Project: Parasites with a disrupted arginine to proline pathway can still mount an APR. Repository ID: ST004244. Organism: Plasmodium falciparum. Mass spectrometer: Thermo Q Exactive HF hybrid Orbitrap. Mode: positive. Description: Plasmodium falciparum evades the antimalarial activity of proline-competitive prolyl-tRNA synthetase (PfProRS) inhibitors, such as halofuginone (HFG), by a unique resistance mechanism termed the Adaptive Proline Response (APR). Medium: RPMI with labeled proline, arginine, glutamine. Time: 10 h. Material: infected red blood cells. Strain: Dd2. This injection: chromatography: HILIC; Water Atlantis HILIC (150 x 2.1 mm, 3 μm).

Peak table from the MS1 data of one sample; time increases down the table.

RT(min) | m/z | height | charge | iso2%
7.76 | 186.912 | 1.1e6 | - | -
7.76 | 130.159 | 5.0e5 | - | -
7.76 | 180.904 | 8.2e5 | - | -
7.76 | 522.355 | 4.6e5 | 1 | -
7.77 | 196.169 | 2.3e6 | - | -
7.78 | 100.075 | 2.3e6 | - | -
7.78 | 106.950 | 1.1e6 | - | -
7.78 | 158.922 | 1.7e6 | - | -
7.79 | 122.925 | 1.6e6 | - | -
7.79 | 86.060 | 1.5e6 | - | -
7.79 | 196.169 | 2.2e6 | - | -
7.79 | 300.862 | 7.8e5 | - | -
7.79 | 124.923 | 5.3e5 | - | -
7.79 | 514.874 | 4.4e5 | - | -
7.79 | 452.853 | 4.1e5 | - | -
7.79 | 390.831 | 4.1e5 | - | -
7.80 | 198.185 | 3.0e6 | - | -
7.80 | 158.922 | 2.5e6 | - | -
7.80 | 192.024 | 1.8e6 | 1 | -
7.80 | 190.912 | 1.1e6 | - | -
7.80 | 338.860 | 9.3e5 | - | -
7.80 | 446.887 | 9.1e5 | - | -
7.80 | 384.865 | 4.6e5 | - | -
7.80 | 270.873 | 9.2e5 | - | -
7.81 | 248.891 | 2.6e6 | 1 | 7
7.81 | 106.950 | 2.6e6 | - | -
7.81 | 192.024 | 2.0e6 | - | -
7.81 | 196.169 | 2.0e6 | - | -
7.81 | 316.878 | 1.3e6 | 1 | 8
7.81 | 214.006 | 1.0e6 | 1 | -
7.81 | 197.041 | 8.6e5 | - | -
7.81 | 281.993 | 5.6e5 | - | -
7.81 | 182.902 | 5.6e5 | - | -
7.82 | 153.077 | 2.8e6 | - | -
7.82 | 174.938 | 1.9e6 | 1 | 8
7.82 | 207.998 | 1.8e6 | 1 | 8
7.82 | 378.899 | 1.3e6 | - | -
7.82 | 229.980 | 1.3e6 | 1 | 6
7.82 | 130.050 | 1.2e6 | 1 | -
7.82 | 310.912 | 1.0e6 | - | -
